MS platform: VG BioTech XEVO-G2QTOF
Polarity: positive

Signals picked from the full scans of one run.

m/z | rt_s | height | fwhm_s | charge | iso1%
365.145 | 341 | 4.6e2 | 8 | - | -
723.325 | 341 | 4.1e2 | 4 | - | -
407.296 | 341 | 4.0e2 | 8 | - | -
112.017 | 341 | 2.8e2 | 7 | - | -
553.240 | 341 | 3.5e2 | 8 | - | -
549.329 | 341 | 1.9e2 | 5 | - | -
130.968 | 341 | 1.6e2 | 10 | - | -
471.257 | 343 | 2.8e2 | 6 | - | -
265.156 | 343 | 2.4e2 | 8 | - | -
525.228 | 343 | 2.3e2 | 13 | - | -
259.202 | 343 | 2.2e2 | 8 | - | -
437.263 | 343 | 1.7e2 | 9 | - | -
532.322 | 343 | 1.4e2 | 7 | - | -
281.156 | 346 | 1.6e2 | 14 | - | -
1098.424 | 348 | 5.2e2 | 6 | - | -
1018.485 | 348 | 4.3e2 | 11 | - | -
1075.498 | 348 | 3.5e2 | 9 | - | -
397.215 | 348 | 3.5e2 | 9 | - | -
612.281 | 348 | 3.3e2 | 9 | - | -
109.063 | 348 | 2.6e2 | 9 | - | -
284.179 | 348 | 2.4e2 | 18 | - | -
602.283 | 348 | 2.1e2 | 14 | - | -
452.258 | 349 | 5.6e2 | 18 | - | -
1462.592 | 349 | 5.4e2 | 8 | - | -
991.543 | 349 | 5.4e2 | 11 | 1 | 32
107.085 | 349 | 5.2e2 | 10 | - | -
151.075 | 349 | 4.4e2 | 18 | - | -
919.500 | 349 | 4.3e2 | 10 | - | -
937.533 | 349 | 4.0e2 | 7 | - | -
983.368 | 349 | 3.8e2 | 9 | - | -
1092.489 | 349 | 3.1e2 | 11 | - | -
1412.615 | 349 | 2.6e2 | 9 | - | -
901.485 | 349 | 2.5e2 | 6 | - | -
903.425 | 349 | 2.5e2 | 9 | - | -
631.299 | 349 | 2.2e2 | 13 | - | -
1454.067 | 349 | 2.1e2 | 8 | - | -
1161.958 | 349 | 2.0e2 | 10 | - | -
1414.089 | 349 | 1.9e2 | 8 | - | -
966.375 | 349 | 1.8e2 | 10 | - | -
1010.565 | 349 | 1.7e2 | 9 | - | -
550.342 | 349 | 1.3e2 | 20 | - | -
973.539 | 352 | 5.3e2 | 15 | - | -
1074.480 | 352 | 3.6e2 | 12 | - | -
125.060 | 352 | 3.0e2 | 9 | - | -
319.188 | 352 | 2.6e2 | 8 | - | -
1461.600 | 352 | 2.2e2 | 8 | - | -
1160.934 | 352 | 1.4e2 | 10 | - | -
363.125 | 354 | 3.2e2 | 16 | - | -
623.216 | 354 | 2.3e2 | 14 | - | -
607.214 | 354 | 1.5e2 | 14 | - | -
1129.516 | 354 | 1.3e2 | 7 | - | -
382.133 | 355 | 2.9e2 | 7 | - | -
682.194 | 356 | 1.6e2 | 6 | - | -
155.105 | 358 | 1.8e2 | 7 | - | -
467.249 | 358 | 1.5e2 | 8 | - | -
293.208 | 359 | 2.8e2 | 4 | - | -
423.258 | 360 | 2.6e2 | 7 | - | -
502.291 | 360 | 1.3e2 | 3 | - | -
423.246 | 360 | 1.8e2 | 3 | - | -
169.979 | 360 | 1.6e2 | 4 | - | -
405.278 | 360 | 1.3e2 | 1 | - | -
550.232 | 361 | 2.1e2 | 2 | - | -
531.194 | 361 | 2.0e2 | 3 | - | -
110.018 | 361 | 1.7e2 | 12 | - | -
442.306 | 361 | 1.7e2 | 2 | - | -
423.283 | 361 | 1.3e2 | 5 | - | -
441.302 | 361 | 3.3e2 | 5 | - | -
149.929 | 361 | 1.5e2 | 7 | - | -
541.226 | 362 | 3.8e2 | 2 | - | -
449.222 | 362 | 3.0e2 | 1 | - | -
125.100 | 362 | 2.0e2 | 2 | - | -
263.142 | 362 | 1.6e2 | 3 | - | -
553.233 | 362 | 1.3e2 | 3 | - | -
521.288 | 362 | 2.3e2 | 3 | - | -
1043.469 | 362 | 1.8e2 | 3 | - | -
549.310 | 362 | 1.6e2 | 3 | - | -
534.212 | 362 | 1.3e2 | 3 | - | -
486.250 | 363 | 5.7e2 | 4 | 1 | 47
541.213 | 363 | 5.7e2 | 2 | - | -
486.266 | 363 | 5.2e2 | 3 | - | -
467.242 | 363 | 3.8e2 | 4 | - | -
143.041 | 363 | 2.3e2 | 3 | - | -
435.247 | 363 | 2.1e2 | 3 | - | -
1007.501 | 363 | 1.5e2 | 2 | - | -
546.301 | 363 | 3.5e2 | 3 | - | -
186.955 | 363 | 2.0e2 | 2 | - | -
184.985 | 363 | 1.6e2 | 7 | - | -
537.249 | 363 | 1.5e2 | 4 | - | -
449.239 | 363 | 3.8e2 | 4 | - | -
170.089 | 363 | 3.3e2 | 4 | - | -
130.007 | 363 | 2.7e2 | 12 | - | -
534.221 | 363 | 1.4e2 | 3 | - | -
133.102 | 363 | 1.4e2 | 3 | - | -
190.954 | 364 | 2.0e2 | 2 | - | -
542.228 | 364 | 2.0e2 | 4 | - | -
133.098 | 364 | 1.7e2 | 5 | - | -
193.121 | 364 | 5.3e2 | 4 | - | -
558.299 | 364 | 2.2e2 | 2 | - | -
153.128 | 364 | 2.1e2 | 8 | - | -
128.949 | 364 | 2.0e2 | 5 | - | -
154.989 | 364 | 1.3e2 | 3 | - | -
155.066 | 364 | 1.3e2 | 2 | - | -
207.134 | 364 | 1.3e2 | 3 | - | -
102.013 | 364 | 1.8e2 | 2 | - | -
677.389 | 365 | 2.2e2 | 2 | - | -
169.974 | 365 | 3.1e2 | 3 | - | -
560.296 | 365 | 1.9e2 | 4 | - | -
239.164 | 365 | 1.6e2 | 5 | - | -
139.113 | 365 | 1.4e2 | 4 | - | -
467.249 | 365 | 1.3e2 | 3 | - | -
224.164 | 365 | 4.1e2 | 3 | - | -
139.987 | 366 | 1.9e2 | 2 | - | -
141.982 | 366 | 1.3e2 | 3 | - | -
147.116 | 366 | 1.7e2 | 4 | - | -
177.050 | 366 | 1.5e2 | 5 | - | -
188.954 | 366 | 1.2e2 | 3 | - | -
535.230 | 366 | 3.3e2 | 3 | - | -
130.966 | 366 | 1.8e2 | 7 | - | -
551.241 | 366 | 1.7e2 | 1 | - | -
90.505 | 366 | 1.4e2 | 11 | - | -
128.949 | 366 | 2.4e2 | 4 | - | -
171.992 | 366 | 1.8e2 | 2 | - | -
163.037 | 366 | 1.5e2 | 5 | - | -
640.254 | 366 | 1.3e2 | 3 | - | -
638.247 | 367 | 2.6e2 | 5 | - | -
639.232 | 367 | 2.0e2 | 4 | - | -
171.137 | 367 | 1.3e2 | 5 | - | -
530.310 | 367 | 4.1e2 | 4 | - | -
553.247 | 367 | 1.8e2 | 3 | - | -
533.345 | 367 | 1.5e2 | 5 | - | -
127.040 | 367 | 1.4e2 | 4 | - | -
1011.472 | 368 | 5.2e2 | 3 | - | -
184.984 | 368 | 2.4e2 | 4 | - | -
142.120 | 368 | 2.4e2 | 4 | - | -
505.289 | 368 | 2.1e2 | 5 | - | -
111.521 | 368 | 2.0e2 | 4 | - | -
266.165 | 368 | 1.6e2 | 4 | - | -
452.248 | 368 | 1.5e2 | 8 | - | -
433.236 | 369 | 3.0e2 | 3 | - | -
451.260 | 369 | 2.6e2 | 4 | - | -
1011.509 | 369 | 1.9e2 | 3 | - | -
265.156 | 370 | 4.8e2 | 5 | - | -
571.342 | 370 | 1.6e2 | 5 | - | -
1073.541 | 370 | 2.5e2 | 3 | - | -
487.266 | 370 | 1.5e2 | 15 | - | -
505.233 | 370 | 1.4e2 | 5 | - | -
139.990 | 370 | 1.4e2 | 5 | - | -
568.238 | 371 | 5.3e2 | 5 | - | -
625.205 | 371 | 2.6e2 | 2 | - | -
489.283 | 371 | 2.5e2 | 4 | 1 | 47
415.224 | 371 | 2.1e2 | 3 | - | -
433.245 | 371 | 1.8e2 | 2 | - | -
423.285 | 371 | 1.6e2 | 4 | - | -
184.986 | 371 | 1.4e2 | 5 | - | -
149.928 | 371 | 1.3e2 | 9 | - | -
397.130 | 371 | 4.4e2 | 5 | - | -
1055.479 | 371 | 1.4e2 | 2 | - | -
441.303 | 371 | 1.4e2 | 4 | - | -
226.181 | 372 | 4.6e2 | 3 | - | -
381.130 | 372 | 1.4e2 | 5 | - | -
535.235 | 372 | 4.8e2 | 9 | - | -
381.140 | 372 | 1.9e2 | 7 | - | -
1157.479 | 372 | 1.8e2 | 6 | - | -
391.263 | 372 | 1.7e2 | 3 | - | -
188.954 | 372 | 1.5e2 | 7 | - | -
449.239 | 372 | 1.3e2 | 8 | - | -
1058.499 | 373 | 3.8e2 | 7 | - | -
224.167 | 373 | 2.6e2 | 7 | - | -
443.320 | 373 | 2.5e2 | 4 | - | -
653.318 | 373 | 1.9e2 | 7 | - | -
537.255 | 373 | 1.4e2 | 3 | - | -
1003.483 | 374 | 5.6e2 | 5 | 1 | 69
515.212 | 374 | 5.4e2 | 5 | - | -
607.200 | 374 | 5.2e2 | 6 | - | -
1040.536 | 374 | 4.5e2 | 7 | - | -
437.260 | 374 | 2.4e2 | 8 | - | -
1023.496 | 374 | 2.1e2 | 6 | - | -
425.161 | 374 | 2.0e2 | 5 | - | -
257.189 | 374 | 1.5e2 | 7 | - | -
1037.508 | 374 | 1.4e2 | 6 | - | -
614.302 | 375 | 4.8e2 | 6 | - | -
1140.468 | 375 | 4.8e2 | 5 | - | -
586.277 | 375 | 4.8e2 | 6 | - | -
1055.508 | 375 | 4.7e2 | 7 | 1 | 73
485.255 | 375 | 3.1e2 | 6 | - | -
586.255 | 375 | 2.8e2 | 7 | - | -
425.258 | 375 | 2.1e2 | 7 | - | -
389.248 | 375 | 2.0e2 | 5 | - | -
267.177 | 378 | 3.8e2 | 7 | 1 | 27
451.252 | 378 | 3.4e2 | 6 | - | -
153.130 | 378 | 1.8e2 | 6 | - | -
553.246 | 378 | 3.6e2 | 2 | - | -
600.284 | 378 | 2.7e2 | 3 | - | -
171.138 | 378 | 2.2e2 | 2 | - | -
261.222 | 378 | 2.0e2 | 2 | - | -
584.247 | 378 | 1.8e2 | 2 | - | -
547.198 | 378 | 1.8e2 | 7 | - | -
329.243 | 378 | 1.6e2 | 2 | - | -
171.148 | 378 | 1.5e2 | 2 | - | -
531.214 | 378 | 1.3e2 | 2 | - | -
505.195 | 379 | 4.0e2 | 2 | - | -
465.228 | 379 | 1.4e2 | 2 | - | -
133.101 | 379 | 2.4e2 | 2 | - | -
169.121 | 379 | 1.9e2 | 2 | - | -
111.519 | 379 | 1.5e2 | 1 | - | -
552.223 | 379 | 1.8e2 | 2 | - | -
506.189 | 379 | 1.6e2 | 2 | - | -
156.992 | 379 | 1.4e2 | 2 | - | -
295.225 | 379 | 3.6e2 | 4 | - | -
102.010 | 379 | 1.6e2 | 5 | - | -
143.040 | 379 | 1.4e2 | 2 | - | -
393.313 | 380 | 1.8e2 | 2 | - | -
436.257 | 380 | 1.7e2 | 4 | - | -
139.987 | 380 | 1.4e2 | 5 | - | -
224.163 | 380 | 3.4e2 | 8 | - | -
507.313 | 380 | 2.1e2 | 2 | - | -
277.216 | 380 | 1.6e2 | 2 | - | -
190.954 | 380 | 1.3e2 | 11 | - | -
295.229 | 381 | 3.6e2 | 3 | - | -
187.096 | 381 | 2.7e2 | 3 | - | -
151.073 | 381 | 2.0e2 | 3 | - | -
425.275 | 381 | 2.0e2 | 2 | - | -
149.133 | 381 | 1.5e2 | 3 | - | -
188.957 | 381 | 1.4e2 | 4 | - | -
393.304 | 381 | 1.4e2 | 2 | - | -
1015.522 | 381 | 5.6e2 | 3 | - | -
454.273 | 381 | 3.0e2 | 3 | - | -
184.983 | 381 | 2.0e2 | 5 | - | -
425.305 | 382 | 2.4e2 | 3 | - | -
1023.636 | 382 | 2.0e2 | 2 | - | -
1022.611 | 382 | 1.8e2 | 3 | - | -
436.249 | 382 | 1.5e2 | 4 | - | -
153.128 | 382 | 1.5e2 | 4 | - | -
147.117 | 382 | 1.4e2 | 2 | - | -
959.549 | 382 | 1.4e2 | 3 | - | -
139.113 | 382 | 1.3e2 | 5 | - | -
268.181 | 382 | 2.8e2 | 4 | - | -
454.253 | 382 | 2.3e2 | 3 | - | -
528.235 | 382 | 1.6e2 | 4 | - | -
311.201 | 382 | 1.3e2 | 4 | - | -
381.142 | 382 | 1.3e2 | 4 | - | -
613.310 | 383 | 3.3e2 | 5 | - | -
109.101 | 383 | 2.0e2 | 4 | - | -
472.291 | 383 | 1.4e2 | 4 | - | -
130.964 | 383 | 1.3e2 | 6 | - | -
90.503 | 383 | 1.2e2 | 7 | - | -
613.301 | 383 | 3.6e2 | 5 | - | -
265.161 | 383 | 2.3e2 | 3 | - | -
173.121 | 383 | 1.6e2 | 5 | - | -
142.120 | 383 | 1.3e2 | 6 | - | -
527.253 | 383 | 2.5e2 | 3 | - | -
275.205 | 383 | 2.5e2 | 6 | - | -
257.188 | 383 | 2.1e2 | 2 | - | -
1013.512 | 383 | 1.9e2 | 3 | - | -
367.183 | 383 | 1.4e2 | 2 | - | -
155.106 | 384 | 5.3e2 | 4 | - | -
973.526 | 384 | 3.1e2 | 3 | - | -
415.223 | 384 | 2.7e2 | 5 | - | -
171.100 | 384 | 2.4e2 | 6 | - | -
974.546 | 384 | 1.8e2 | 3 | - | -
567.215 | 384 | 1.7e2 | 3 | - | -
1011.479 | 384 | 1.3e2 | 5 | - | -
530.313 | 386 | 2.1e2 | 6 | - | -
171.148 | 386 | 1.4e2 | 3 | - | -
90.508 | 386 | 1.4e2 | 6 | - | -
525.222 | 386 | 2.8e2 | 2 | - | -
171.992 | 386 | 2.2e2 | 5 | - | -
399.223 | 386 | 1.7e2 | 4 | - | -
417.240 | 387 | 1.8e2 | 6 | - | -
102.012 | 387 | 1.4e2 | 7 | - | -
158.004 | 387 | 5.4e2 | 2 | - | -
433.243 | 387 | 4.0e2 | 1 | - | -
149.928 | 387 | 1.3e2 | 1 | - | -
471.265 | 387 | 2.7e2 | 2 | - | -
433.233 | 387 | 2.4e2 | 2 | - | -
393.317 | 387 | 2.3e2 | 2 | - | -
533.217 | 387 | 1.9e2 | 4 | - | -
657.362 | 387 | 1.7e2 | 3 | - | -
223.991 | 387 | 1.7e2 | 2 | - | -
525.240 | 387 | 1.5e2 | 2 | - | -
223.167 | 388 | 2.5e2 | 1 | - | -
113.017 | 388 | 2.0e2 | 2 | - | -
441.303 | 388 | 1.9e2 | 3 | - | -
163.041 | 388 | 1.6e2 | 2 | - | -
143.040 | 388 | 2.3e2 | 2 | - | -
457.297 | 388 | 2.0e2 | 3 | - | -
142.125 | 388 | 1.6e2 | 5 | - | -
452.258 | 388 | 1.5e2 | 3 | - | -
156.991 | 389 | 1.6e2 | 2 | - | -
130.048 | 389 | 1.5e2 | 1 | - | -
139.989 | 389 | 1.3e2 | 3 | - | -
223.989 | 389 | 1.4e2 | 2 | - | -
171.137 | 389 | 2.8e2 | 3 | - | -
130.966 | 389 | 2.5e2 | 9 | - | -
147.930 | 389 | 1.6e2 | 3 | - | -
169.122 | 389 | 1.4e2 | 2 | - | -
155.105 | 389 | 1.4e2 | 2 | - | -
440.285 | 389 | 3.3e2 | 2 | - | -
149.932 | 389 | 1.8e2 | 2 | - | -
471.272 | 390 | 4.7e2 | 1 | - | -
469.249 | 390 | 2.7e2 | 2 | - | -
169.977 | 390 | 2.3e2 | 4 | - | -
295.223 | 390 | 2.3e2 | 5 | - | -
437.285 | 390 | 1.6e2 | 2 | - | -
536.242 | 390 | 3.0e2 | 3 | - | -
534.350 | 390 | 4.9e2 | 3 | - | -
473.291 | 390 | 1.9e2 | 3 | - | -
436.261 | 391 | 5.7e2 | 6 | - | -
172.103 | 391 | 4.6e2 | 4 | - | -
265.160 | 391 | 3.4e2 | 3 | - | -
169.981 | 391 | 2.8e2 | 2 | - | -
419.258 | 391 | 2.6e2 | 3 | - | -
425.305 | 391 | 2.4e2 | 5 | - | -
284.614 | 391 | 2.1e2 | 2 | - | -
266.159 | 391 | 1.4e2 | 4 | - | -
553.245 | 391 | 5.7e2 | 6 | 1 | 46
311.200 | 391 | 5.5e2 | 3 | - | -
437.268 | 391 | 5.0e2 | 4 | 1 | 27
527.236 | 391 | 3.3e2 | 3 | - | -
90.503 | 391 | 1.9e2 | 3 | - | -
428.295 | 391 | 1.5e2 | 4 | - | -
427.280 | 391 | 1.5e2 | 3 | - | -
125.096 | 392 | 5.6e2 | 3 | - | -
553.252 | 392 | 5.0e2 | 3 | 1 | 53
417.238 | 392 | 3.8e2 | 5 | - | -
456.280 | 392 | 3.5e2 | 3 | - | -
609.215 | 392 | 3.4e2 | 2 | - | -
941.544 | 392 | 3.1e2 | 3 | 1 | 57
517.226 | 392 | 2.5e2 | 3 | - | -
1141.504 | 392 | 1.9e2 | 2 | - | -
532.318 | 392 | 1.9e2 | 2 | - | -
190.957 | 392 | 1.5e2 | 4 | - | -
257.187 | 392 | 1.3e2 | 3 | - | -
472.280 | 393 | 4.1e2 | 6 | - | -
197.158 | 393 | 1.3e2 | 6 | - | -
516.321 | 394 | 2.8e2 | 4 | - | -
224.164 | 395 | 4.0e2 | 6 | - | -
112.518 | 395 | 1.6e2 | 5 | - | -
153.126 | 395 | 3.2e2 | 4 | - | -
143.038 | 395 | 2.7e2 | 3 | - | -
111.521 | 395 | 2.5e2 | 3 | - | -
188.956 | 395 | 2.1e2 | 3 | - | -
533.328 | 395 | 1.5e2 | 4 | - | -
186.979 | 395 | 1.5e2 | 5 | - | -
130.050 | 395 | 1.5e2 | 3 | - | -
223.985 | 395 | 1.5e2 | 3 | - | -
487.271 | 395 | 1.3e2 | 5 | - | -
504.295 | 395 | 1.3e2 | 3 | - | -
163.040 | 396 | 2.4e2 | 4 | - | -
532.325 | 396 | 2.3e2 | 1 | - | -
470.264 | 396 | 1.6e2 | 3 | - | -
224.173 | 396 | 1.3e2 | 4 | - | -
163.037 | 396 | 2.3e2 | 4 | - | -
455.265 | 396 | 1.5e2 | 2 | - | -
182.963 | 396 | 1.3e2 | 6 | - | -
415.229 | 396 | 1.7e2 | 2 | - | -
139.989 | 396 | 3.3e2 | 1 | - | -
285.182 | 396 | 2.1e2 | 4 | - | -
153.128 | 396 | 1.8e2 | 4 | - | -
111.115 | 396 | 1.3e2 | 2 | - | -
567.236 | 396 | 1.3e2 | 5 | - | -
433.237 | 397 | 4.3e2 | 4 | - | -
690.357 | 397 | 1.3e2 | 2 | - | -
469.264 | 397 | 4.2e2 | 2 | - | -
657.315 | 397 | 1.6e2 | 2 | - | -
690.374 | 397 | 1.5e2 | 6 | - | -
435.249 | 397 | 5.8e2 | 2 | - | -
141.983 | 397 | 1.3e2 | 2 | - | -
142.123 | 397 | 2.7e2 | 3 | - | -
169.974 | 397 | 2.1e2 | 1 | - | -
465.224 | 397 | 1.4e2 | 1 | - | -
435.239 | 398 | 3.7e2 | 1 | - | -
184.985 | 398 | 2.9e2 | 5 | - | -
433.244 | 398 | 1.8e2 | 5 | - | -
493.187 | 398 | 1.3e2 | 2 | - | -
259.205 | 398 | 1.3e2 | 2 | - | -
365.141 | 398 | 5.0e2 | 3 | - | -
439.285 | 398 | 4.7e2 | 2 | - | -
169.084 | 398 | 4.0e2 | 2 | - | -
102.012 | 398 | 1.6e2 | 6 | - | -
253.183 | 398 | 1.5e2 | 2 | - | -
366.149 | 398 | 1.2e2 | 3 | - | -
139.985 | 398 | 1.8e2 | 1 | - | -
156.990 | 398 | 1.6e2 | 2 | - | -
149.931 | 398 | 2.3e2 | 2 | - | -
569.241 | 398 | 2.1e2 | 4 | 1 | 58
94.046 | 398 | 2.0e2 | 3 | - | -
190.958 | 398 | 1.7e2 | 3 | - | -
163.042 | 398 | 1.5e2 | 1 | - | -
130.013 | 398 | 1.4e2 | 1 | - | -
293.193 | 398 | 2.4e2 | 1 | - | -
569.251 | 398 | 2.2e2 | 3 | - | -
470.259 | 398 | 1.4e2 | 2 | - | -
224.162 | 399 | 3.9e2 | 5 | - | -
507.219 | 399 | 2.9e2 | 1 | - | -
527.242 | 399 | 1.8e2 | 1 | - | -
149.130 | 399 | 1.7e2 | 3 | - | -
186.985 | 399 | 1.4e2 | 2 | - | -
535.234 | 399 | 1.3e2 | 3 | - | -
285.181 | 399 | 2.6e2 | 1 | - | -
